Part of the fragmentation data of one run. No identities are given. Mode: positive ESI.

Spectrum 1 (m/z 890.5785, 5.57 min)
890.5684[100]|887.0574[5]|875.5660[4]|874.5404[7]|873.5346[22]|749.1664[5]|415.2562[5]|387.3278[6]|321.3023[8]|311.1196[4]|199.1687[75]|171.0575[4]|155.1423[4]|133.0885[5]|129.0520[5]|125.0619[9]|115.0799[5]|99.0464[5]

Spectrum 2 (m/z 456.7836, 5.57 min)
456.7780[55]|454.3033[6]|453.2595[6]|449.2703[11]|448.7650[15]|448.2699[33]|447.2930[10]|446.2933[11]|445.7868[15]|349.1790[6]|329.7015[6]|296.2919[6]|274.1486[6]|208.0910[6]|200.1748[7]|199.1691[100]|155.0680[5]|133.0862[6]

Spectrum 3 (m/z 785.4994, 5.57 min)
780.6664[9]|759.7880[8]|736.5895[9]|591.3469[8]|503.3185[8]|446.3460[11]|437.3220[8]|422.2456[8]|351.2029[7]|320.2993[11]|241.1552[8]|228.2075[12]|227.1980[15]|207.0519[7]|199.1688[100]|183.1746[8]|173.0838[8]|93.8637[9]

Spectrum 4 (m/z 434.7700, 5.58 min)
434.7662[24]|427.2462[12]|426.7569[14]|426.2537[58]|424.7765[8]|424.2826[16]|423.7752[10]|414.6973[9]|283.1689[9]|250.1634[10]|238.1022[10]|210.0803[11]|200.1716[33]|199.1690[100]|177.1062[9]|163.1577[9]|155.1442[17]|133.0885[28]

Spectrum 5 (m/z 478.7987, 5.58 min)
476.3151[15]|471.2889[8]|470.7793[21]|470.2747[23]|468.7993[19]|468.3018[17]|467.8015[10]|402.2869[8]|401.2874[11]|393.2094[7]|349.2309[6]|332.1754[6]|326.7228[6]|201.1717[7]|200.1715[15]|199.1696[100]|169.0172[7]|133.0876[8]

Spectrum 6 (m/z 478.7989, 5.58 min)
478.7920[53]|476.8120[9]|476.3171[18]|471.7864[10]|471.3121[7]|470.7778[18]|470.2762[31]|468.3010[9]|467.8027[28]|402.2883[7]|401.2864[21]|380.3069[7]|352.2079[6]|349.6878[6]|347.1717[8]|200.1741[16]|199.1694[100]|133.0869[10]

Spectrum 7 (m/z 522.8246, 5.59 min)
522.8198[49]|521.3075[8]|520.8464[34]|520.5371[8]|520.3373[36]|514.8052[18]|514.3045[14]|512.3369[27]|511.8300[28]|485.3195[8]|375.1985[9]|362.1361[8]|340.2277[8]|227.2141[8]|200.1729[10]|199.1693[100]|194.0701[8]|133.0896[11]

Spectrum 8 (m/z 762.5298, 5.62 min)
757.9579[14]|746.5045[11]|745.4904[30]|743.0900[11]|658.9572[12]|551.3025[10]|407.2373[12]|331.2538[11]|287.2282[10]|279.1287[10]|227.1996[32]|222.1429[11]|200.1732[20]|199.1692[100]|177.1090[11]|133.0814[16]|117.0634[10]|112.9866[11]

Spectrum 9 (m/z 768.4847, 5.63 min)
768.4781[100]|766.9772[27]|766.4703[29]|765.9721[58]|765.4310[27]|765.1080[14]|765.0695[12]|744.4618[12]|668.3331[15]|605.6368[13]|543.2979[13]|487.3282[13]|228.2053[12]|227.2000[23]|199.1653[19]|177.1143[13]|135.0938[12]|133.0863[14]

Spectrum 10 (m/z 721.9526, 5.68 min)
721.9426[100]|720.4211[51]|719.9639[66]|719.4595[87]|719.4228[48]|714.4432[21]|713.4230[21]|711.9546[16]|711.4496[29]|710.9468[20]|597.7897[14]|525.2773[15]|228.2073[24]|227.2013[80]|178.1237[15]|137.0574[16]|135.0776[15]|133.0875[36]

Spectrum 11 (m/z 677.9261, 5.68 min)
677.9213[100]|676.3932[19]|675.9400[46]|675.4463[66]|675.3912[54]|669.9061[35]|669.3856[16]|666.9084[18]|607.2621[17]|581.8419[16]|349.1864[15]|318.8594[15]|244.1282[17]|239.1449[24]|228.2016[40]|227.2010[98]|178.1264[15]|133.0864[32]

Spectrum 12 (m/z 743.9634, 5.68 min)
741.9816[44]|741.4800[42]|735.9567[10]|735.4374[12]|733.9696[14]|525.2775[10]|481.2673[9]|463.2596[16]|437.2336[9]|393.2107[11]|349.1808[16]|301.7026[9]|228.2056[39]|227.1998[100]|199.0978[10]|183.1740[10]|133.0846[15]|119.0485[9]

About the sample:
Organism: Homo sapiens
MS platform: maXis
Study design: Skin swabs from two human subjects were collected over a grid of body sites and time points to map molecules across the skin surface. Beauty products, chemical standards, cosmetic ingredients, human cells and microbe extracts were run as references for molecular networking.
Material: skin swab
Project: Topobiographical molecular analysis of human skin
